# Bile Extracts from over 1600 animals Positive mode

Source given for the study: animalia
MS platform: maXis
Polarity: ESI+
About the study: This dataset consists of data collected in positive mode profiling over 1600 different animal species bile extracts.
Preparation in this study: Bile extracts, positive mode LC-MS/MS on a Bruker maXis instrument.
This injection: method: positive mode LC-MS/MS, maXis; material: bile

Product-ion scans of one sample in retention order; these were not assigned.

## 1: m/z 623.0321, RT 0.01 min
      mass     I(rel)
=====================
   540.006        100
   623.030         95
   477.989         39
   558.017         39
   393.970         29
   475.995         24
   455.986         24
   413.977         19
   415.973         19
   331.954         14
   541.008         13
   351.958         12
   289.940          9
   457.984          8
   478.975          7
   353.955          6
   290.928          5
   333.950          5
   291.940          5
   349.965          5
   329.951          5
   287.947          5

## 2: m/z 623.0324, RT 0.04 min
      mass     I(rel)
=====================
   540.006        100
   623.032         97
   477.990         40
   558.017         33
   475.993         25
   455.987         22
   393.967         21
   413.978         16
   415.972         15
   331.953         14
   351.959         14
   541.009         11
   457.986          9
   289.944          7
   478.983          6
   291.936          5
   287.946          5
   125.991          5
   333.950          5
   353.954          5
   373.959          5
   559.023          5

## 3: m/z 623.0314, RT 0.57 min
      mass     I(rel)
=====================
   540.006        100
   623.031         96
   477.988         40
   558.018         39
   475.993         24
   393.970         22
   455.984         19
   413.978         17
   415.972         16
   541.010         14
   331.952         13
   351.962         13
   457.981          7
   291.939          7
   289.943          7
   478.984          6
   287.943          5
   395.969          5
   373.960          5
   353.955          5
   329.957          5
   269.936          4

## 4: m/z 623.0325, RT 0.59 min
      mass     I(rel)
=====================
   540.007        100
   623.033         92
   477.991         46
   558.018         33
   475.993         25
   393.970         25
   455.986         25
   413.977         18
   415.974         15
   331.956         15
   541.009         14
   289.943          9
   351.961          8
   457.983          7
   395.968          7
   373.964          5
   329.957          5
   287.944          5
   411.980          5
   269.939          5
   352.944          5
   333.950          5

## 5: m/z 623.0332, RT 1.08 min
      mass     I(rel)
=====================
   540.005        100
   623.030         98
   477.988         44
   558.017         35
   475.994         25
   393.967         23
   455.986         20
   331.954         16
   413.977         15
   415.972         14
   541.009         13
   351.957          8
   289.943          7
   457.983          7
   329.950          6
   478.975          5
   539.889          5
   311.949          5
   559.021          5
   395.966          5
   353.947          5
   269.937          4

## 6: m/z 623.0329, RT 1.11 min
      mass     I(rel)
=====================
   540.006        100
   623.031         90
   477.990         43
   558.017         35
   393.972         24
   475.994         23
   455.986         21
   413.976         17
   415.973         17
   331.953         13
   541.005         13
   351.960          9
   457.984          7
   289.943          7
   478.984          6
   353.956          6
   290.928          5
   269.937          5
   395.962          5
   125.990          5
   287.949          4
   291.938          4

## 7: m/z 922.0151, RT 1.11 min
      mass     I(rel)
=====================
   922.016        100
   789.995          5
   789.888          3
   677.942          3
   702.608          3
   621.836          3

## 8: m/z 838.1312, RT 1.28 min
      mass     I(rel)
=====================
   622.033        100
   144.080         37
   217.098         24
   623.032         23
   624.061         12
   644.031          6
   637.253          6
   218.099          6
   390.481          6
   173.093          5
   481.988          5

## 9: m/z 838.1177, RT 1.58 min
      mass     I(rel)
=====================
   622.031        100
   217.097         33
   144.079         17
   623.047         15
   217.062          6
   145.084          4
   540.029          3
   621.858          3
   218.093          3
   514.466          3
   539.974          3
   221.033          2

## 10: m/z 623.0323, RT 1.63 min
      mass     I(rel)
=====================
   540.006        100
   623.033         90
   477.991         39
   558.018         30
   393.969         25
   475.993         22
   455.988         19
   413.978         17
   415.972         15
   331.953         14
   541.010         12
   351.960          9
   353.954          9
   457.984          7
   333.947          7
   289.938          6
   287.950          6
   290.925          5
   291.937          5
   373.968          5
   395.970          5
   269.936          4

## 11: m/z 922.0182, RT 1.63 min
      mass     I(rel)
=====================
   922.013        100
   301.144          4
   545.973          3
   292.919          3

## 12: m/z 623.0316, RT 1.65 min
      mass     I(rel)
=====================
   540.006        100
   623.032         87
   477.987         37
   558.019         34
   393.968         25
   475.993         21
   455.988         18
   413.976         14
   415.972         14
   331.953         13
   541.010         12
   351.960          8
   457.986          7
   289.944          7
   291.938          5
   352.946          5
   478.983          5
   290.925          5
   395.960          5
   329.957          5
   287.944          5
   559.019          4

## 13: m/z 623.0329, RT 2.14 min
      mass     I(rel)
=====================
   540.005        100
   623.032         80
   477.988         37
   558.017         34
   393.970         21
   475.995         21
   455.987         17
   413.977         15
   415.969         14
   331.955         13
   541.008         10
   351.959          9
   457.982          7
   289.942          7
   287.947          5
   559.022          5
   329.959          5
   352.943          5
   311.944          4
   333.949          4
   395.965          4
   291.938          4

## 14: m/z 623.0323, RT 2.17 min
      mass     I(rel)
=====================
   540.004        100
   623.033         90
   477.989         38
   558.015         36
   393.969         30
   475.993         26
   413.974         20
   455.986         20
   415.974         17
   331.953         14
   541.010         13
   351.964         10
   289.942          8
   290.927          7
   457.982          7
   478.984          6
   333.948          6
   329.958          6
   395.965          5
   287.946          5
   373.966          5
   248.981          5

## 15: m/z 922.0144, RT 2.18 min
      mass     I(rel)
=====================
   922.017        100
   790.005          3
   235.104          3
   390.958          3

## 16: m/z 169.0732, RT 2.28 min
      mass     I(rel)
=====================
   169.075        100
   115.049         14
   140.055          7
   114.044          7
   106.064          5

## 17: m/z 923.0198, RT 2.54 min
      mass     I(rel)
=====================
   301.071        100
   923.022         16
   302.069         16
   303.061          7
   790.010          5
   300.980          4
   677.992          4
   279.087          4
   343.081          3
   644.010          3
   419.043          2

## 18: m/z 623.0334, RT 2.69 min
      mass     I(rel)
=====================
   540.006        100
   623.033         85
   477.986         33
   558.018         32
   393.969         25
   475.991         20
   455.986         19
   331.954         14
   413.972         13
   415.971         13
   541.007         11
   457.985          9
   289.944          8
   353.956          7
   351.956          7
   291.938          5
   287.944          5
   204.972          5
   478.977          4
   329.953          4
   290.927          4
   395.966          4

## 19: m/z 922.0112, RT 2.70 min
      mass     I(rel)
=====================
   922.011        100
   301.072         70
   301.028         19
   302.079         10
   303.076          5
   279.082          3
   301.310          3
   643.995          3
   226.031          2
   534.036          2
   301.994          2

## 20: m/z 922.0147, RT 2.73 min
      mass     I(rel)
=====================
   922.020        100
   301.076         28
   790.011          8
   302.072          4
   622.049          3
   473.050          3
   399.120          3
   300.979          2
   204.056          2

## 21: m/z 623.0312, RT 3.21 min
      mass     I(rel)
=====================
   540.007        100
   623.033         86
   477.988         39
   558.016         32
   475.990         24
   393.970         22
   455.987         21
   413.975         17
   331.950         13
   415.970         12
   541.011         12
   351.960          8
   289.943          7
   457.983          7
   478.991          6
   353.954          6
   291.940          6
   290.929          5
   333.947          5
   395.968          5
   287.950          5
   125.989          4

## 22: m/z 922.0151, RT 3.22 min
      mass     I(rel)
=====================
   922.007        100
   644.025          6
   789.996          6
   568.005          4
   213.120          3
   305.114          3
   302.059          3

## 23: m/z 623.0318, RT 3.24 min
      mass     I(rel)
=====================
   623.032        100
   540.007         91
   477.990         37
   558.018         32
   393.970         25
   455.989         22
   475.993         18
   413.975         15
   415.974         12
   541.007         11
   331.952         11
   289.940          7
   351.956          6
   353.956          5
   457.983          5
   373.968          5
   287.948          5
   269.937          5
   291.942          5
   245.937          4
   559.026          4
   329.957          4

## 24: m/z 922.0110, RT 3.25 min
      mass     I(rel)
=====================
   922.015        100
   341.942          4
   453.940          4
   463.329          4
   539.139          4
   919.448          4

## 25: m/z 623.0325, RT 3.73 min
      mass     I(rel)
=====================
   540.006        100
   623.032         95
   477.990         35
   558.019         34
   475.996         23
   393.973         18
   455.985         18
   331.951         13
   541.013         12
   413.975         12
   415.964         12
   289.943          7
   351.961          7
   478.980          5
   353.956          5
   329.956          4
   333.949          4
   457.985          4
   373.959          4
   291.937          4
   311.947          4
   416.961          3

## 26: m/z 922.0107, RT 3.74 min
      mass     I(rel)
=====================
   922.015        100
   789.982          4
   421.108          4
   601.148          3
   179.102          3
   722.690          3

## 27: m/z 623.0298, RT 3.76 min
      mass     I(rel)
=====================
   540.005        100
   623.030         85
   477.989         40
   558.015         37
   475.993         26
   393.970         26
   455.985         20
   413.976         17
   415.969         14
   331.951         12
   541.011         11
   289.946          9
   457.983          8
   351.962          7
   353.952          6
   333.952          6
   287.946          5
   309.949          5
   478.984          5
   204.975          5
   290.926          5
   414.967          4

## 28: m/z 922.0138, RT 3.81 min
      mass     I(rel)
=====================
   922.016        100
   789.975          6
   160.059          4
   141.107          4
   166.048          3
   301.065          3

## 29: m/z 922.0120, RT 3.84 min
      mass     I(rel)
=====================
   922.007        100
   789.972          8
   798.116          4
   677.989          4
   301.082          4
   680.600          3
   513.923          3
   568.796          3
   304.116          3

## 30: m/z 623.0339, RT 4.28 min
      mass     I(rel)
=====================
   540.006        100
   623.033         94
   477.988         43
   558.015         29
   455.985         22
   393.971         21
   475.995         20
   415.974         18
   413.980         17
   541.006         14
   331.951         12
   351.962          9
   353.952          7
   289.944          6
   395.965          6
   457.986          6
   291.941          6
   269.933          5
   247.931          5
   287.948          5
   248.981          5
   329.958          4

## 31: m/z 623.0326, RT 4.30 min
      mass     I(rel)
=====================
   540.006        100
   623.031         86
   477.989         48
   558.018         36
   393.970         25
   475.995         23
   455.986         22
   331.953         15
   413.979         15
   415.974         14
   541.003         12
   351.957         10
   289.942          8
   457.988          8
   559.023          6
   478.987          5
   287.948          5
   416.950          5
   329.961          5
   395.961          5
   290.926          4
   373.953          4

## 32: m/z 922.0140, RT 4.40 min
      mass     I(rel)
=====================
   922.016        100
   560.260         10
   555.262          4
   644.055          4
   790.990          4
   123.118          4
   573.188          4
   561.274          3

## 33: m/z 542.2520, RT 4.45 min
      mass     I(rel)
=====================
   542.254        100
   515.274          8
   148.993          5
   148.004          5
   438.046          5
   540.288          5
   187.059          5
   411.156          5

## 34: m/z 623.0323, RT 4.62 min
      mass     I(rel)
=====================
   540.005        100
   623.032         98
   477.989         37
   558.016         36
   475.994         23
   393.970         22
   455.987         20
   415.972         15
   413.976         15
   541.008         13
   331.955         11
   351.959          8
   457.983          7
   289.945          6
   478.985          5
   287.947          5
   353.950          4
   291.936          4
   373.967          4
   269.937          4
   559.021          4
   395.963          4

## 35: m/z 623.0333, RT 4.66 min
      mass     I(rel)
=====================
   540.006        100
   623.033         97
   477.989         44
   558.017         34
   475.994         26
   393.971         21
   455.988         21
   413.976         16
   415.971         12
   331.952         12
   541.011         11
   351.957          8
   289.944          7
   457.986          6
   287.946          5
   395.967          5
   478.992          5
   352.946          5
   290.928          4
   333.951          4
   353.957          4
   269.935          4

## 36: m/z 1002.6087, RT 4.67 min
      mass     I(rel)
=====================
   464.281        100
   465.284         32
   482.292         14
   466.283         10
   483.295          4
   500.302          3
   339.266          3
   467.284          2
   484.295          1
   208.064          1
   201.164          1

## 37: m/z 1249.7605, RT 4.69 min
      mass     I(rel)
=====================
   464.281        100
   482.292         77
   999.604         60
   500.302         41
  1000.608         35
   465.287         26
   483.297         22
  1001.608         14
   501.309         13
   466.283         11
   484.295          8
  1002.622          7
   502.301          7
   981.598          5
  1001.493          4
   467.279          3
   983.621          3
   982.606          2
   500.205          2
   482.149          2
   501.231          2
   503.277          1

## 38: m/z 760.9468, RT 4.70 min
      mass     I(rel)
=====================
   464.281        100
   522.285         62
   465.285         31
   504.271         25
   486.262         21
   523.285         17
   505.281          9
   482.292          9
   487.262          7
   466.283          7
   524.288          6
   483.288          4
   339.270          4
   148.003          3
   506.284          3
   500.298          3
   488.268          2
   464.145          2
   522.140          2
   175.146          2
   523.206          2
   484.286          2

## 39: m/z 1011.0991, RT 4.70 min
      mass     I(rel)
=====================
   522.288        100
   464.282         98
   482.293         40
   465.285         29
   523.285         26
   500.307         14
   483.299         13
   504.272         12
   524.285         11
   999.607         11
   466.281         10
  1000.604          6
   484.292          5
   501.296          4
   525.279          4
   505.282          3
   486.266          3
  1001.616          2
   487.298          2
   981.590          2
   465.160          2
   201.166          2

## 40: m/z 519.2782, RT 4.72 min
      mass     I(rel)
=====================
   486.262        100
   148.002         59
   464.282         58
   502.229         27
   465.288         26
   504.275         23
   339.265         15
   487.272         14
   201.163         14
   126.020         11
   208.062         10
   466.276          8
   215.181          8
   503.236          8
   361.246          6
   321.263          6
   340.273          4
   465.225          4
   302.142          3
   288.126          3
   161.131          3
   505.288          3

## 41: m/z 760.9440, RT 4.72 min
      mass     I(rel)
=====================
   464.284        100
   522.284         63
   486.264         28
   523.292         25
   465.285         25
   504.272         25
   466.283         13
   482.294         10
   505.281          9
   524.288          7
   487.272          7
   148.002          5
   339.271          5
   201.155          3
   522.164          3
   486.171          3
   483.278          2
   506.274          2
   215.172          2
   504.104          2
   208.053          2
   488.250          2

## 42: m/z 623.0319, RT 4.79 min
      mass     I(rel)
=====================
   540.006        100
   623.031         93
   477.990         39
   558.019         34
   475.994         26
   393.971         24
   455.985         20
   413.975         13
   415.973         12
   331.950         11
   541.002         10
   289.944          9
   351.948          7
   478.985          7
   353.957          7
   457.984          6
   290.932          6
   559.020          5
   395.966          5
   329.963          5
   125.989          5
   291.934          4

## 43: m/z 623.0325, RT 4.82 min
      mass     I(rel)
=====================
   540.007        100
   623.031         94
   477.990         42
   558.018         33
   393.972         24
   455.987         23
   475.996         20
   413.980         16
   415.975         16
   331.949         14
   541.015         13
   351.963          9
   289.942          6
   290.925          6
   457.979          6
   478.980          6
   269.934          5
   309.946          5
   287.948          4
   247.935          4
   125.990          4
   373.952          4

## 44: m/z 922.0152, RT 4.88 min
      mass     I(rel)
=====================
   922.023        100
   544.277         11
   545.260          5

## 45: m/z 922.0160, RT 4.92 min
      mass     I(rel)
=====================
   922.018        100
   544.254         11
   468.224          7
   534.844          5
   158.969          5

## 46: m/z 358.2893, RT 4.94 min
      mass     I(rel)
=====================
   262.252        100
   280.259         32
   263.257         21
   250.248         14
   251.257          8
   264.261          6
   281.272          6
   105.036          6
   280.214          5
   245.221          5
   134.979          5
   304.271          4
   119.089          4
   190.167          4
   257.971          3

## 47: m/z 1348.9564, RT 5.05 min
      mass     I(rel)
=====================
   432.310        100
   450.320         73
   414.299         61
   433.313         27
   451.324         21
   899.637         20
   415.302         18
   900.638         12
   434.315          4
   901.643          4
   452.326          3
   416.305          2

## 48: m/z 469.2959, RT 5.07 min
      mass     I(rel)
=====================
   414.298        100
   415.302         44
   339.267         40
   201.163         32
   454.293         31
   215.179         15
   175.145         12
   238.144         10
   161.134         10
   158.082         10
   189.164          9
   414.210          9
   416.308          9
   321.247          9
   340.263          9
   149.131          8
   252.162          8
   432.316          8
   229.195          7
   452.232          7
   243.177          7
   212.122          7

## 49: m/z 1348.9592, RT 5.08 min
      mass     I(rel)
=====================
   432.310        100
   414.299         68
   450.322         37
   433.305         26
   899.640         12
   415.300         12
   451.287         12
   451.333         11
   472.318          8
   473.306          7
   450.264          7
   900.638          5
   452.298          5
   472.277          5
   434.325          4
   339.256          4
   494.271          4
   452.336          4
   901.553          3
   433.209          3
  1122.082          3
   449.310          3

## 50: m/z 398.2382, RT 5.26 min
      mass     I(rel)
=====================
   398.239        100
   215.178          5
   134.998          5
   161.129          5
   319.201          4
   190.007          4
   337.199          4
   276.954          3
   337.223          3

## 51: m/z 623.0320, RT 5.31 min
      mass     I(rel)
=====================
   540.006        100
   623.033         99
   477.990         36
   558.020         29
   475.990         25
   393.969         23
   455.991         19
   413.975         15
   415.972         14
   331.950         11
   541.016         10
   289.943          9
   457.986          9
   351.953          9
   287.945          6
   333.950          6
   478.990          6
   395.964          6
   559.014          6
   245.936          5
   329.961          5
   353.954          5

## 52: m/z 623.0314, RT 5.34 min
      mass     I(rel)
=====================
   540.005        100
   623.032         72
   477.991         35
   558.020         26
   475.996         22
   393.967         20
   455.986         18
   413.974         14
   415.968         13
   541.010         11
   351.958         10
   331.952          9
   457.976          7
   333.952          6
   373.959          6
   311.944          6
   353.952          5
   478.979          5
   290.923          4
   414.963          4
   289.939          4
   391.976          4

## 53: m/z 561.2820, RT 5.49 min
      mass     I(rel)
=====================
   142.938        100
   441.335         14
   561.287         13
   148.001         13
   528.308          8
   144.936          6
   383.320          4
   339.276          4
   160.952          3
   442.350          3
   189.112          3
   135.118          3
   143.937          2
   352.156          2
   213.164          2
   529.315          2
   201.168          2
   321.260          2
   526.268          2
   161.136          2
   526.304          2
   143.122          2

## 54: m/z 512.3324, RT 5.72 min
      mass     I(rel)
=====================
   512.332        100
   494.336          8
   215.162          5
   134.998          5
   490.270          4
   209.000          4
   374.082          4
   496.341          4
   355.235          4

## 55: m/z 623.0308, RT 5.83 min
      mass     I(rel)
=====================
   540.005        100
   623.032         99
   477.993         48
   558.014         33
   393.970         22
   475.995         22
   455.987         21
   415.974         18
   413.979         16
   331.951         16
   541.010         13
   351.960         11
   478.990          7
   457.975          7
   290.928          6
   291.934          6
   416.963          6
   289.939          6
   311.946          5
   395.964          5
   329.958          5
   287.947          5

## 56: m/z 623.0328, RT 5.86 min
      mass     I(rel)
=====================
   623.032        100
   540.007         99
   477.990         37
   558.017         36
   475.995         26
   393.969         22
   455.985         16
   415.972         12
   541.012         11
   413.979         11
   331.950         10
   351.963          8
   289.939          8
   457.984          7
   333.947          6
   291.933          5
   290.923          5
   269.937          5
   559.013          5
   168.001          5
   245.936          5
   267.934          4

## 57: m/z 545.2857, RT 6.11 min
      mass     I(rel)
=====================
   142.938        100
   545.283         69
   144.934          4
   184.073          4
   104.111          2
   161.128          2
   145.100          2
   175.039          2

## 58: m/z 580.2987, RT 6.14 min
      mass     I(rel)
=====================
   557.274        100
   539.273         52
   558.289         40
   190.949         22
   575.282         20
   559.283         19
   540.271         19
   521.258         15
   576.296         10
   541.265          9
   580.299          8
   503.269          8
   522.258          7
   558.230          7
   163.159          6
   135.104          6
   558.187          6
   478.325          6
   344.866          5
   148.005          5
   521.167          5
   294.009          5

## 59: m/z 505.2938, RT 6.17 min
      mass     I(rel)
=====================
   184.074        100
   104.106         85
   125.000         28
   104.078          6
   215.170          3
   184.021          3
   185.076          3
   503.347          2
   135.003          2
   167.985          2
   109.105          2
   176.015          2
   103.949          2
   445.255          2
   132.990          2
   124.959          2

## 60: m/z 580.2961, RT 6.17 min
      mass     I(rel)
=====================
   557.280        100
   558.283         26
   521.266         23
   575.296         18
   539.273         14
   540.289         11
   104.109          9
   559.250          9
   580.297          8
   576.255          8
   557.196          7
   190.948          7
   541.225          7
   216.974          6
   539.223          6
   558.232          6
   140.067          6
   227.107          6
   522.256          6
   336.839          5

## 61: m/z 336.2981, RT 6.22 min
      mass     I(rel)
=====================
   336.296        100
   139.072         17
   126.064         10
   266.272          8
   145.045          5
   266.986          5

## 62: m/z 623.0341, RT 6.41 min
      mass     I(rel)
=====================
   540.007        100
   623.033         83
   477.991         49
   558.016         34
   475.991         25
   393.970         20
   455.990         16
   413.970         15
   541.008         15
   415.973         14
   331.954         13
   351.956         11
   269.939          8
   457.983          7
   289.946          7
   477.916          6
   391.976          6
   287.947          6
   288.926          5
   373.958          5
   478.988          5
   290.924          4

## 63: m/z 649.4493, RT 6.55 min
      mass     I(rel)
=====================
   649.451        100
   377.239          4
